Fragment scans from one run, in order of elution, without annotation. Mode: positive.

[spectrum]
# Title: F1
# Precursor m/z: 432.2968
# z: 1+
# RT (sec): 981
[136.0619, 100] | [137.0652, 3] | [204.2308, 2] | [273.8183, 3] | [279.2319, 15] | [414.2861, 66] | [415.2895, 8]

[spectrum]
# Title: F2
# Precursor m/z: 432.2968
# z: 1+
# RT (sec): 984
[136.0618, 100] | [137.0651, 4] | [204.2331, 2] | [279.2318, 14] | [280.2349, 2] | [414.2860, 56] | [415.2896, 11]

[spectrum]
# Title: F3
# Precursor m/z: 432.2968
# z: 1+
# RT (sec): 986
[136.0618, 100] | [204.2336, 3] | [273.8181, 4] | [279.2317, 15] | [414.2858, 65] | [415.2893, 3]

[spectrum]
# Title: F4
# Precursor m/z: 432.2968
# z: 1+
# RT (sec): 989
[136.0619, 100] | [137.0651, 4] | [204.2359, 6] | [273.8179, 7] | [279.2318, 11] | [280.2341, 3] | [414.2860, 47] | [415.2893, 12]

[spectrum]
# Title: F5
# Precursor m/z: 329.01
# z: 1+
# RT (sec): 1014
[98.9843, 13] | [174.9922, 35] | [176.9893, 15] | [204.1529, 2] | [204.2370, 10] | [251.0002, 57] | [251.9710, 2] | [252.0035, 8] | [252.9971, 100] | [273.8184, 15]

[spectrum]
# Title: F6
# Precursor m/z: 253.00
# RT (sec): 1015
[63.8964, 6] | [64.9026, 6] | [69.9361, 6] | [95.0742, 7] | [98.9843, 100] | [113.9739, 7] | [151.8285, 7] | [159.8960, 6] | [174.9922, 84] | [176.9892, 79]
[202.2404, 7] | [204.1504, 11] | [204.2351, 55] | [207.9779, 7]

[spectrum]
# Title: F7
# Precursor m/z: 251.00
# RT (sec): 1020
[76.9062, 2] | [79.9211, 3] | [98.9844, 71] | [104.8874, 3] | [111.9879, 3] | [143.0433, 3] | [160.0623, 3] | [171.1402, 2] | [174.9922, 100] | [199.0891, 3]
[204.2336, 23] | [212.9326, 3] | [235.1630, 3] | [240.1931, 3]

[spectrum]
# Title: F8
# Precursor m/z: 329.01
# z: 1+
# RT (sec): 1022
[98.9842, 14] | [174.9922, 33] | [176.9892, 17] | [204.2350, 10] | [251.0000, 55] | [251.9681, 2] | [252.0030, 9] | [252.9970, 100] | [272.1855, 2] | [272.3021, 2]
[273.8174, 2] | [284.0783, 2] | [311.2219, 3]

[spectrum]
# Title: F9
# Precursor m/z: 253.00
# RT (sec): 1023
[98.9842, 100] | [106.0416, 6] | [109.1045, 5] | [121.0809, 6] | [140.0562, 5] | [144.0887, 6] | [149.8563, 6] | [169.1548, 5] | [174.9921, 71] | [176.9890, 69]
[188.1882, 6] | [199.0812, 7] | [204.1492, 10] | [204.2337, 44]

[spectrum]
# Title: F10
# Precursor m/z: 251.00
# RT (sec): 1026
[73.9782, 3] | [79.0456, 3] | [80.9938, 3] | [90.9572, 3] | [98.9842, 66] | [118.9877, 3] | [121.1151, 3] | [164.1022, 3] | [168.1734, 3] | [169.1883, 3]
[174.9920, 100] | [191.2050, 3] | [204.2317, 23] | [219.8023, 3]

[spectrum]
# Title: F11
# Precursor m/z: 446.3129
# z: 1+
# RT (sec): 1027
[150.0773, 100] | [151.0808, 6] | [199.0938, 3] | [204.1491, 2] | [204.2337, 13] | [248.1508, 2] | [251.9759, 2] | [264.1026, 2] | [273.8180, 18] | [279.2316, 4]
[284.0782, 3] | [329.1137, 3] | [428.3015, 23] | [429.3045, 5]

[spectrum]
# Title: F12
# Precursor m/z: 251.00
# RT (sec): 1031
[71.0677, 3] | [71.9342, 3] | [87.9203, 3] | [90.9277, 3] | [98.9843, 73] | [116.1490, 3] | [129.1030, 3] | [174.9921, 100] | [184.0994, 3] | [185.0738, 3]
[199.0946, 4] | [204.1481, 4] | [204.2331, 24]

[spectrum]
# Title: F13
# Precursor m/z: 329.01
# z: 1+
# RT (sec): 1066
[98.9842, 16] | [174.9920, 36] | [176.9890, 17] | [204.2383, 3] | [251.0000, 55] | [252.0034, 8] | [252.9968, 100]

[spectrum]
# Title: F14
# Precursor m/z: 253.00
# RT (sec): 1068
[98.9845, 100] | [140.0109, 2] | [174.9924, 72] | [175.9959, 4] | [176.9894, 68] | [204.2372, 11]

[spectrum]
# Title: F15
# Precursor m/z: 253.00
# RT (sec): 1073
[87.8627, 2] | [98.9843, 100] | [126.0836, 2] | [174.9922, 65] | [175.9954, 7] | [176.8609, 2] | [176.9892, 66] | [199.1029, 3] | [204.1523, 4] | [204.2373, 16]
[215.0482, 2]

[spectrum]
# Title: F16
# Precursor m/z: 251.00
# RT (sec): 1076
[98.9843, 74] | [174.9921, 100] | [175.0926, 2] | [199.1029, 2] | [204.2391, 11] | [216.0182, 2]

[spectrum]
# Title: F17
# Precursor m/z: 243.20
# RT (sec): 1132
[56.8957, 13] | [79.9482, 13] | [81.0051, 14] | [99.0921, 15] | [108.0481, 13] | [121.8650, 16] | [143.8931, 14] | [184.2129, 14] | [186.1791, 14] | [199.0602, 21]
[204.1581, 19] | [204.2422, 100] | [205.8686, 13] | [225.1824, 13]

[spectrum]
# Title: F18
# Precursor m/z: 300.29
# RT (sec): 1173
[204.2391, 5] | [253.2525, 3] | [254.2842, 4] | [264.2685, 13] | [265.2523, 6] | [270.2787, 30] | [273.8179, 7] | [282.2786, 100]

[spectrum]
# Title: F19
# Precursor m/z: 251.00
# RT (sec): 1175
[61.9512, 4] | [70.0396, 3] | [98.9842, 74] | [99.0274, 4] | [121.0356, 3] | [149.0538, 3] | [153.9878, 3] | [174.9921, 100] | [179.8972, 3] | [199.0723, 4]
[199.0854, 3] | [204.1566, 4] | [204.2413, 24] | [242.7742, 3]

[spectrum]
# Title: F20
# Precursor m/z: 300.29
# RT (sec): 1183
[70.0548, 4] | [204.1564, 5] | [204.2411, 24] | [251.9717, 5] | [254.2839, 5] | [264.2680, 10] | [265.2520, 8] | [270.2787, 31] | [271.7411, 4] | [272.3140, 3]
[273.0522, 4] | [273.8171, 8] | [282.2788, 100] | [284.0784, 6]

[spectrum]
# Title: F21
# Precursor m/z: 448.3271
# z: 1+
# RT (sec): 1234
[172.0606, 5] | [190.0710, 25] | [204.2457, 5] | [265.2521, 3] | [382.2948, 4] | [384.3105, 7] | [394.2948, 11] | [402.3212, 16] | [412.3056, 24] | [413.3085, 4]
[430.3159, 100] | [431.3193, 16]

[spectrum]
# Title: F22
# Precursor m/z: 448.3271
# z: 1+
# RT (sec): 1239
[172.0606, 5] | [190.0710, 26] | [204.2438, 3] | [265.2526, 3] | [273.8181, 4] | [376.2841, 2] | [382.2953, 4] | [384.3109, 7] | [394.2949, 9] | [402.3212, 16]
[412.3057, 23] | [413.3094, 2] | [430.3159, 100] | [431.3194, 11]

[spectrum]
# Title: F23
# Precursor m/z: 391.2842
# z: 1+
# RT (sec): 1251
[132.0657, 9] | [149.0235, 68] | [167.0342, 21] | [204.2415, 7] | [273.8185, 9] | [279.1592, 19] | [324.2895, 4] | [326.3056, 10] | [344.3162, 22] | [345.3200, 4]
[354.3003, 11] | [372.3110, 100] | [372.3382, 11] | [373.3144, 22]

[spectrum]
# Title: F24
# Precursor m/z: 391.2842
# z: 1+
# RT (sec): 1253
[113.1326, 3] | [132.0658, 5] | [149.0234, 100] | [167.0341, 31] | [204.2426, 8] | [273.8184, 11] | [279.1591, 29] | [326.3054, 6] | [344.3159, 12] | [345.3193, 4]
[354.3000, 6] | [372.3109, 64] | [372.3377, 5] | [373.3143, 14]

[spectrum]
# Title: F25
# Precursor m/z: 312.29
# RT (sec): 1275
[204.2451, 7] | [256.2632, 10] | [265.2521, 2] | [268.2627, 4] | [273.8178, 11] | [282.2787, 3] | [294.2786, 100]

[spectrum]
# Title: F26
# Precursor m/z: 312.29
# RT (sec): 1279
[204.2377, 2] | [204.2467, 8] | [256.2634, 12] | [266.2834, 2] | [268.2630, 5] | [273.8180, 11] | [282.2791, 5] | [284.0781, 2] | [294.2787, 100]

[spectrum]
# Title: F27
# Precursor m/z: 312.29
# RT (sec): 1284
[82.0788, 3] | [109.0329, 3] | [125.8865, 2] | [128.8934, 2] | [199.0984, 3] | [204.2372, 8] | [204.2464, 18] | [256.2631, 8] | [264.1046, 4] | [268.2628, 5]
[273.8178, 29] | [284.0778, 7] | [294.2785, 100]

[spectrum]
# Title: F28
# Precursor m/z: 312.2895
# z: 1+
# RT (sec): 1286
[127.8544, 8] | [146.1146, 8] | [204.1569, 11] | [204.2413, 60] | [237.8259, 9] | [251.9875, 8] | [256.2624, 13] | [264.1035, 15] | [273.8178, 75] | [274.1979, 8]
[274.2974, 7] | [284.0768, 11] | [294.2787, 100] | [295.2831, 10]

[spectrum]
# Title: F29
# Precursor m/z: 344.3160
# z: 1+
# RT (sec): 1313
[204.2386, 5] | [273.8180, 7] | [282.2787, 25] | [300.2893, 100] | [308.2946, 5] | [326.3048, 48]

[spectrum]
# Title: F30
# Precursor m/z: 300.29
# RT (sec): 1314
[199.1001, 3] | [204.2441, 17] | [251.9872, 4] | [254.2835, 3] | [264.2681, 5] | [265.2511, 4] | [270.2787, 29] | [272.1201, 3] | [272.1683, 4] | [272.1900, 4]
[272.7296, 3] | [273.8182, 5] | [282.2787, 100] | [284.0790, 4]

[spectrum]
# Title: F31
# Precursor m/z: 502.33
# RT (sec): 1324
[131.1454, 4] | [184.1245, 5] | [199.0921, 4] | [204.1569, 5] | [204.2409, 30] | [214.0481, 4] | [251.9744, 5] | [273.0498, 4] | [273.8176, 33] | [284.0774, 6]
[329.1118, 5] | [384.9121, 4] | [443.2549, 100] | [447.9591, 8]

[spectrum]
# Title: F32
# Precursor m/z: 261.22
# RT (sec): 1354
[135.1168, 5] | [145.1014, 4] | [147.1164, 3] | [149.1325, 4] | [159.1173, 4] | [161.1327, 5] | [163.1479, 6] | [173.1326, 6] | [175.1478, 3] | [187.1478, 5]
[201.1642, 3] | [204.2447, 18] | [243.2106, 100] | [251.9761, 3]

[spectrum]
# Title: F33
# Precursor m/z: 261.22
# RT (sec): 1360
[135.1166, 4] | [145.1013, 4] | [147.1167, 3] | [149.1323, 5] | [159.1168, 4] | [161.1322, 6] | [163.1479, 7] | [173.1325, 7] | [175.1476, 3] | [187.1477, 7]
[199.0967, 3] | [204.2458, 12] | [243.2103, 100] | [251.9819, 3]

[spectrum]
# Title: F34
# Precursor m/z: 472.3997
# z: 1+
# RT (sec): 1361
[198.1488, 17] | [216.1593, 100] | [273.8180, 2] | [282.2789, 4] | [300.2895, 12] | [436.3775, 3] | [454.3885, 41] | [455.3922, 3]

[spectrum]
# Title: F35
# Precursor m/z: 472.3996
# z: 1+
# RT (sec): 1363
[198.1490, 17] | [216.1595, 100] | [273.8181, 2] | [282.2790, 4] | [300.2897, 12] | [436.3783, 3] | [454.3889, 41] | [455.3931, 3]

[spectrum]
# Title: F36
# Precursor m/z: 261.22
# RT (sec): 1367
[70.9827, 5] | [77.9074, 4] | [87.9123, 5] | [132.9268, 5] | [133.0800, 5] | [135.1169, 5] | [190.7826, 5] | [204.1613, 5] | [204.2457, 36] | [205.1343, 5]
[222.2810, 5] | [243.2110, 100] | [251.9905, 7] | [256.1965, 5]

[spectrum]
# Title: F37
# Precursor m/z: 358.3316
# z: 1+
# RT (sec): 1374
[204.2449, 4] | [273.8181, 6] | [282.2788, 24] | [300.2894, 100] | [322.3102, 4] | [340.3207, 35]

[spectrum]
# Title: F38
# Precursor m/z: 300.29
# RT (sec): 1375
[204.1612, 2] | [204.2447, 12] | [264.1055, 2] | [264.2682, 6] | [265.2525, 5] | [270.2788, 24] | [273.8182, 17] | [282.2788, 100] | [284.0779, 3]

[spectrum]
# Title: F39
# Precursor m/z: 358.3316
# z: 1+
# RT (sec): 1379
[204.2435, 4] | [265.2520, 3] | [273.8177, 5] | [282.2784, 24] | [300.2890, 100] | [322.3094, 4] | [340.2842, 3] | [340.3202, 32]

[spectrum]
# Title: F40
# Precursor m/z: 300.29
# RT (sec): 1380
[70.0784, 3] | [139.0587, 4] | [204.1613, 6] | [204.2454, 22] | [211.8031, 3] | [251.9930, 5] | [254.2832, 3] | [264.2693, 4] | [265.7209, 4] | [270.2785, 21]
[273.8179, 30] | [282.2786, 100] | [283.6888, 3] | [284.0773, 6]

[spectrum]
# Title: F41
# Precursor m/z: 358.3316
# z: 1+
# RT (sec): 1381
[204.1594, 2] | [204.2442, 10] | [265.2512, 3] | [273.8180, 12] | [282.2784, 25] | [283.2818, 5] | [284.0776, 2] | [300.2891, 100] | [301.2926, 20] | [322.3109, 4]
[340.2842, 8] | [340.3204, 32] | [341.3238, 8]

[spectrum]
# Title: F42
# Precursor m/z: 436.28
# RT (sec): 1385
[150.9986, 6] | [162.0351, 7] | [167.9168, 6] | [199.1087, 6] | [204.1643, 10] | [204.2400, 14] | [204.2492, 39] | [254.0343, 6] | [273.8184, 54] | [283.8264, 6]
[284.0783, 11] | [321.3580, 6] | [393.2401, 100] | [418.2737, 8]

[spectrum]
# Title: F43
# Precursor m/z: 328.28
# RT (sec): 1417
[135.1169, 3] | [204.2428, 3] | [247.2419, 12] | [265.2524, 37] | [273.8184, 4] | [280.2635, 8] | [282.2788, 51] | [292.2632, 46] | [300.2895, 89] | [310.2738, 100]

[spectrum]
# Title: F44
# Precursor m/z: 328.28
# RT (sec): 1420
[135.1168, 3] | [204.2451, 3] | [247.2416, 13] | [265.2520, 35] | [273.8176, 4] | [280.2632, 8] | [282.2785, 51] | [292.2628, 44] | [300.2891, 85] | [310.2734, 100]

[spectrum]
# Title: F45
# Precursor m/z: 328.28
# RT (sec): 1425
[135.1169, 2] | [204.2401, 3] | [204.2502, 8] | [247.2419, 10] | [264.1036, 2] | [265.2527, 37] | [273.8185, 11] | [280.2640, 6] | [282.2791, 44] | [292.2635, 38]
[300.2898, 86] | [310.2740, 100]

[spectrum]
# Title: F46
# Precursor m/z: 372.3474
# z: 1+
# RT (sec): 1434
[116.1069, 35] | [204.2460, 7] | [265.2524, 2] | [273.8177, 9] | [282.2785, 21] | [300.2891, 100] | [336.3250, 3] | [354.3359, 33]

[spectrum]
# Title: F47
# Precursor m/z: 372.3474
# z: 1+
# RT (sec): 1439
[116.1070, 34] | [204.1630, 2] | [204.2474, 11] | [265.2530, 2] | [273.8179, 13] | [282.2787, 21] | [284.0778, 2] | [300.2892, 100] | [336.3260, 3] | [353.2797, 4]
[354.3363, 30]

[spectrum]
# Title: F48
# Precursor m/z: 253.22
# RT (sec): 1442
[57.0737, 3] | [78.8889, 3] | [78.9863, 3] | [132.1665, 3] | [142.1710, 3] | [156.8884, 3] | [187.0188, 3] | [199.0907, 5] | [204.1618, 5] | [204.2468, 21]
[207.2107, 12] | [217.1951, 43] | [235.2056, 100] | [245.2309, 2]

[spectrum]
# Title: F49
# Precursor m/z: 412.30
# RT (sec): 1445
[204.2404, 3] | [204.2497, 8] | [247.2419, 5] | [265.2525, 18] | [273.8178, 3] | [284.0780, 2] | [348.2892, 4] | [364.2845, 14] | [376.2845, 16] | [382.2958, 4]
[394.2951, 100]

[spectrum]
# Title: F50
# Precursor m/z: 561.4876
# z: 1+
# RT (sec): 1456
[293.2471, 8] | [307.2630, 13] | [321.2785, 9] | [405.3722, 25] | [417.3726, 27] | [419.3879, 31] | [431.3879, 15] | [433.4036, 9] | [449.3623, 18] | [463.3778, 30]
[477.3937, 14] | [525.4661, 45] | [543.4764, 100] | [544.4798, 15]

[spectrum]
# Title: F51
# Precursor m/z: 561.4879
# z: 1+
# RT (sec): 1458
[307.2629, 13] | [321.2784, 10] | [405.3723, 25] | [417.3724, 25] | [419.3878, 30] | [431.3877, 21] | [433.4034, 12] | [435.3460, 9] | [449.3622, 20] | [463.3777, 27]
[477.3936, 13] | [525.4661, 51] | [543.4763, 100] | [544.4799, 12]

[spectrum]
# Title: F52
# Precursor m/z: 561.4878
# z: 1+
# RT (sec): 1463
[307.2628, 11] | [405.3719, 18] | [417.3722, 18] | [419.3876, 25] | [431.3875, 41] | [433.4032, 27] | [435.3462, 16] | [445.4034, 20] | [449.3618, 35] | [463.3772, 21]
[525.4656, 70] | [526.4694, 11] | [543.4759, 100] | [544.4792, 14]

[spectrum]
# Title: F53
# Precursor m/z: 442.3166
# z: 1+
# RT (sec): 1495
[158.0813, 12] | [162.0762, 5] | [186.0760, 100] | [188.0918, 4] | [204.2458, 3] | [273.8180, 4] | [281.2472, 29] | [396.3105, 27] | [414.3209, 9] | [424.3054, 43]

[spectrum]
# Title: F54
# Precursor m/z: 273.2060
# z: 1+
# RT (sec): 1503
[121.1011, 2] | [139.1116, 5] | [149.0959, 4] | [185.1170, 9] | [203.1273, 33] | [217.1430, 57] | [259.1898, 100]

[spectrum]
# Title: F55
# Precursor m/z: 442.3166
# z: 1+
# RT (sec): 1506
[158.0813, 11] | [162.0762, 4] | [186.0762, 100] | [204.1611, 4] | [204.2462, 21] | [251.9952, 4] | [273.8182, 28] | [281.2476, 27] | [284.0777, 5] | [396.3106, 21]
[414.3200, 9] | [423.2880, 4] | [424.3062, 44] | [425.3096, 7]

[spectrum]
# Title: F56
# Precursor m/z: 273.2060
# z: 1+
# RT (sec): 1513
[121.1011, 2] | [139.1117, 4] | [149.0960, 3] | [185.1169, 9] | [203.1273, 30] | [204.2461, 2] | [217.1430, 54] | [259.1898, 100]

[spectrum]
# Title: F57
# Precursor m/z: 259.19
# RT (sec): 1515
[71.0583, 2] | [108.9770, 2] | [126.8896, 2] | [127.1588, 2] | [184.8979, 1] | [185.1168, 11] | [199.1106, 3] | [203.1275, 39] | [204.1594, 4] | [204.2449, 14]
[251.9990, 2] | [259.1899, 100]

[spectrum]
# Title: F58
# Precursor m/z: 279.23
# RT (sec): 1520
[121.1012, 9] | [123.1169, 6] | [133.1011, 7] | [161.1323, 6] | [173.1324, 7] | [183.1378, 91] | [187.1480, 6] | [209.1534, 7] | [219.2105, 12] | [223.1689, 7]
[233.2261, 19] | [243.2103, 49] | [251.2365, 7] | [261.2209, 100]

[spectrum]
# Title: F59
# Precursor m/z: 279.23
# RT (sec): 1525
[95.0855, 6] | [133.1011, 9] | [135.1167, 7] | [149.1324, 8] | [161.1323, 7] | [173.1323, 8] | [183.1376, 6] | [187.1479, 7] | [209.1532, 7] | [219.2104, 15]
[223.1689, 7] | [233.2260, 25] | [243.2102, 58] | [261.2208, 100]

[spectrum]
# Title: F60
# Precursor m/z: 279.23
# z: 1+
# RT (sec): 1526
[121.1011, 7] | [133.1011, 11] | [135.1168, 7] | [149.0231, 22] | [149.1324, 9] | [161.1323, 9] | [173.1323, 9] | [187.1479, 9] | [209.1533, 7] | [219.2104, 15]
[223.1689, 7] | [233.2260, 24] | [243.2103, 60] | [261.2207, 100]

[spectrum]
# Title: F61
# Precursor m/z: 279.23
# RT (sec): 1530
[95.0855, 6] | [133.1011, 8] | [135.1167, 6] | [147.1169, 6] | [149.1324, 7] | [161.1324, 7] | [173.1324, 8] | [187.1479, 7] | [209.1533, 7] | [219.2105, 14]
[223.1689, 8] | [233.2261, 20] | [243.2103, 56] | [261.2209, 100]

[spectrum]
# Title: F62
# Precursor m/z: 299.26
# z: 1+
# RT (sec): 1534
[97.1011, 2] | [111.1169, 2] | [125.1323, 2] | [185.1533, 3] | [193.1586, 2] | [197.1529, 2] | [204.2447, 5] | [211.1690, 2] | [225.1844, 2] | [245.2259, 9]
[263.2364, 35] | [280.2347, 35] | [281.2469, 24] | [299.2574, 100]

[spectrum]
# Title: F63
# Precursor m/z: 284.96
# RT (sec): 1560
[124.9998, 13] | [160.9763, 13] | [186.9919, 24] | [204.2474, 6] | [222.9684, 100] | [248.2451, 8] | [248.9845, 2] | [266.2554, 33] | [273.8179, 8]

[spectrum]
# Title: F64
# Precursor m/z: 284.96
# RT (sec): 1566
[98.9841, 2] | [125.0000, 13] | [160.9766, 13] | [186.1566, 2] | [186.9921, 27] | [200.1726, 2] | [204.2447, 6] | [214.1878, 3] | [222.9687, 100] | [228.2035, 2]
[248.2453, 21] | [248.9839, 2] | [266.2558, 82] | [273.8180, 8]

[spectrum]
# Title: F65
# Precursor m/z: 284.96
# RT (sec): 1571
[98.9841, 2] | [124.9998, 11] | [160.9763, 14] | [186.1568, 3] | [186.9919, 25] | [200.1723, 3] | [204.2470, 6] | [214.1878, 4] | [222.9684, 100] | [248.2449, 23]
[248.9844, 3] | [266.2555, 82] | [273.8178, 8]

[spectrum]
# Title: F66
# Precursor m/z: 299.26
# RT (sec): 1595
[164.1489, 2] | [171.1386, 2] | [199.1102, 2] | [204.1591, 2] | [204.2435, 12] | [225.1852, 2] | [245.2260, 8] | [252.0000, 2] | [263.2364, 24] | [264.1058, 2]
[273.8180, 14] | [281.2470, 11] | [284.0767, 3] | [299.2574, 100]

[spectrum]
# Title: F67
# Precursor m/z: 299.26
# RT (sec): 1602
[204.2455, 12] | [211.1701, 2] | [233.8352, 2] | [245.2261, 9] | [263.2365, 23] | [271.0841, 2] | [271.8648, 2] | [271.8794, 2] | [272.1165, 2] | [272.7754, 2]
[273.8185, 3] | [281.2473, 11] | [284.0776, 2] | [299.2575, 100]

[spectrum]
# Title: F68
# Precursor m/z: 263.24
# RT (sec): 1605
[64.0130, 5] | [96.8655, 5] | [124.9961, 5] | [142.1452, 5] | [144.8519, 5] | [170.8301, 5] | [183.7956, 5] | [189.1628, 8] | [199.1145, 8] | [204.2446, 38]
[206.9743, 5] | [220.2342, 5] | [245.2258, 100] | [252.0034, 8]

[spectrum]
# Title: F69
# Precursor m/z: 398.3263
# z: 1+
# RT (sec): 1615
[204.2492, 21] | [264.2683, 11] | [265.2526, 30] | [273.8185, 32] | [278.2479, 16] | [281.2477, 21] | [296.2587, 23] | [326.2691, 84] | [328.2847, 100] | [338.3052, 22]
[354.3003, 23] | [368.3169, 12] | [380.3157, 20] | [381.3240, 38]

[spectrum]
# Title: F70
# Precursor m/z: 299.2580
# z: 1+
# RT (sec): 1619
[97.1012, 2] | [111.1169, 2] | [125.1325, 2] | [139.1481, 3] | [179.1428, 2] | [183.1378, 2] | [185.1535, 3] | [197.1535, 2] | [211.1690, 3] | [225.1848, 2]
[245.2260, 15] | [263.2364, 40] | [281.2470, 26] | [299.2575, 100]

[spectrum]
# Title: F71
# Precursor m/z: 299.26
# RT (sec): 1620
[80.0997, 3] | [199.1171, 3] | [204.1580, 4] | [204.2435, 21] | [211.1679, 3] | [245.2261, 16] | [248.2169, 3] | [252.0085, 3] | [263.2365, 33] | [264.1037, 4]
[273.8177, 26] | [281.2473, 19] | [284.0781, 4] | [299.2574, 100]

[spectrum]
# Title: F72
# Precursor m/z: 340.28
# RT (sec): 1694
[204.2518, 39] | [251.9989, 7] | [263.2370, 13] | [265.2523, 14] | [272.1133, 7] | [272.2926, 9] | [273.8179, 8] | [284.0788, 8] | [292.2632, 28] | [294.2798, 29]
[310.2744, 100] | [312.2899, 86] | [322.2744, 30] | [329.1429, 8]

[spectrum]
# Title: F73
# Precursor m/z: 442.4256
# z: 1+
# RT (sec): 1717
[186.1850, 100] | [204.2496, 5] | [273.8177, 7] | [282.2787, 11] | [300.2892, 40] | [424.4138, 10]

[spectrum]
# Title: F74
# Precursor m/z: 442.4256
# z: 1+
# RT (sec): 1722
[186.0762, 15] | [186.1854, 100] | [187.1886, 3] | [188.0923, 3] | [204.2510, 7] | [273.8184, 9] | [281.2487, 3] | [282.2791, 11] | [300.2897, 41] | [394.2950, 2]
[396.3115, 8] | [414.3213, 10] | [424.3059, 13] | [424.4147, 9]

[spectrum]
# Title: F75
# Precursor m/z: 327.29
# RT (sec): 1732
[98.9842, 3] | [174.9919, 15] | [204.1668, 3] | [204.2517, 12] | [211.1690, 3] | [213.1849, 5] | [250.9997, 52] | [252.0027, 4] | [273.2576, 4] | [273.8177, 16]
[284.0766, 3] | [291.2677, 38] | [309.2782, 38] | [327.2885, 100]

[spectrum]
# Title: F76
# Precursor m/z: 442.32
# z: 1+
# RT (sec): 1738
[140.0705, 5] | [158.0815, 9] | [186.0761, 100] | [188.0914, 5] | [204.2528, 14] | [273.8185, 20] | [281.2469, 9] | [284.0781, 4] | [394.2953, 6] | [396.3110, 18]
[414.3202, 8] | [423.3626, 4] | [424.3057, 43] | [425.3096, 6]

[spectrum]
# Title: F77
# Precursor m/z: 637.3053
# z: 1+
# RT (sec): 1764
[204.2573, 3] | [273.8183, 5] | [525.1797, 11] | [581.2418, 100] | [582.2452, 12]

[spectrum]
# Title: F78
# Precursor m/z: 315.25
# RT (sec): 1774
[139.1116, 4] | [185.1169, 13] | [203.1272, 44] | [259.1897, 100]

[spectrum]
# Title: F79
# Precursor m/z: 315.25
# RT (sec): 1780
[139.1116, 3] | [185.1170, 12] | [203.1272, 42] | [259.1898, 100]

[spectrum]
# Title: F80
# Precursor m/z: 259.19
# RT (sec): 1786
[62.0445, 2] | [97.8792, 2] | [143.9761, 2] | [152.8864, 2] | [161.9954, 2] | [185.1170, 10] | [199.1026, 2] | [203.1275, 40] | [204.1736, 2] | [204.2584, 13]
[215.2672, 2] | [251.9860, 2] | [252.0027, 2] | [259.1898, 100]

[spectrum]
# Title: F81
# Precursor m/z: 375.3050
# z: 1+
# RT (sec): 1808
[157.1010, 8] | [204.2531, 8] | [209.1320, 11] | [211.1479, 6] | [223.1476, 21] | [235.1477, 7] | [249.1633, 100] | [250.1726, 9] | [251.1789, 70] | [263.1790, 8]
[273.8177, 10] | [277.1946, 14] | [291.2103, 14] | [305.2257, 14]

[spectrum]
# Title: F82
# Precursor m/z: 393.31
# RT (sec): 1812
[204.2543, 37] | [227.1429, 28] | [249.1638, 35] | [251.1792, 45] | [267.1742, 52] | [269.1898, 100] | [284.0772, 15] | [291.2112, 12] | [305.2256, 19] | [309.2209, 34]
[311.2728, 16] | [323.2368, 43] | [365.3203, 17] | [375.3044, 86]

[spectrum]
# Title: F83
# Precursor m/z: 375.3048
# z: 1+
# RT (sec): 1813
[157.1013, 8] | [204.2529, 6] | [209.1324, 10] | [211.1482, 7] | [223.1481, 20] | [235.1481, 6] | [249.1638, 100] | [250.1727, 12] | [251.1793, 69] | [263.1794, 8]
[273.8180, 8] | [277.1952, 13] | [291.2108, 17] | [305.2263, 16]

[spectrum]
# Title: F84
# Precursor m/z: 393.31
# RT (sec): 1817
[204.2461, 15] | [204.2560, 40] | [227.1429, 18] | [249.1634, 27] | [251.1787, 36] | [267.1735, 34] | [269.1893, 49] | [291.2099, 15] | [305.2260, 20] | [309.2207, 41]
[323.2361, 43] | [335.2729, 24] | [365.3181, 19] | [375.3037, 100]

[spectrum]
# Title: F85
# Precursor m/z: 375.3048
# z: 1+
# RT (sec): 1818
[197.1324, 6] | [204.2557, 7] | [209.1322, 11] | [211.1478, 7] | [223.1477, 15] | [225.1634, 20] | [249.1633, 100] | [250.1727, 12] | [251.1790, 39] | [263.1787, 7]
[273.8175, 9] | [277.1943, 9] | [291.2101, 11] | [305.2256, 13]

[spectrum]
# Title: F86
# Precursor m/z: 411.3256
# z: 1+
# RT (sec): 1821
[204.2548, 3] | [251.1790, 4] | [269.1893, 8] | [273.8180, 4] | [283.2413, 7] | [285.1846, 2] | [287.1997, 6] | [309.2206, 6] | [323.2360, 5] | [341.2461, 3]
[365.3192, 4] | [375.3037, 11] | [383.3300, 13] | [393.3141, 100]

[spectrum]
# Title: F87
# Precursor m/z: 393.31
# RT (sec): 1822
[204.2459, 9] | [204.2551, 21] | [249.1635, 9] | [251.1788, 10] | [267.1741, 13] | [269.1889, 15] | [291.2099, 24] | [295.2049, 16] | [305.2258, 16] | [309.2206, 54]
[323.2362, 34] | [335.2728, 36] | [365.3193, 24] | [375.3036, 100]

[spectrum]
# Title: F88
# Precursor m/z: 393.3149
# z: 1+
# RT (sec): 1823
[149.0231, 6] | [204.2498, 6] | [251.1787, 8] | [267.1737, 10] | [269.1894, 16] | [273.8176, 7] | [291.2101, 8] | [295.2050, 10] | [305.2258, 7] | [309.2206, 24]
[323.2360, 16] | [335.2724, 14] | [365.3192, 11] | [375.3036, 100]

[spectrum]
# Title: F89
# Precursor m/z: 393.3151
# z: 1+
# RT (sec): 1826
[149.0231, 6] | [204.2513, 7] | [251.1785, 7] | [267.1735, 12] | [269.1893, 13] | [273.8173, 9] | [291.2099, 8] | [295.2048, 9] | [305.2257, 9] | [309.2203, 25]
[323.2359, 17] | [335.2722, 13] | [365.3190, 12] | [375.3034, 100]

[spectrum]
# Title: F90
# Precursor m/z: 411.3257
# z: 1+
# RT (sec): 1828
[204.2497, 4] | [251.1789, 4] | [269.1893, 7] | [273.8176, 6] | [283.2411, 10] | [287.1998, 6] | [301.1400, 3] | [309.2206, 6] | [323.2359, 5] | [365.3190, 4]
[375.3036, 13] | [383.3300, 14] | [393.3140, 100] | [394.3175, 20]

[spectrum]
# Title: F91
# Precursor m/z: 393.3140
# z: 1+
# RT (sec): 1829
[204.2503, 45] | [251.1782, 12] | [267.1740, 14] | [269.1896, 12] | [273.8178, 63] | [291.2106, 21] | [295.2051, 11] | [305.2254, 18] | [309.2204, 58] | [323.2365, 27]
[335.2726, 30] | [365.3188, 17] | [375.3035, 100] | [376.3080, 14]

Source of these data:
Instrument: LTQ Orbitrap
Study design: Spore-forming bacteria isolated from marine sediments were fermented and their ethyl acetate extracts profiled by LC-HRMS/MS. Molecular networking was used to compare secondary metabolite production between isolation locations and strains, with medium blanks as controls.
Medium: ISP-2 broth with sea salt
Method: LTQ Orbitrap positive mode
Run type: medium control
Study: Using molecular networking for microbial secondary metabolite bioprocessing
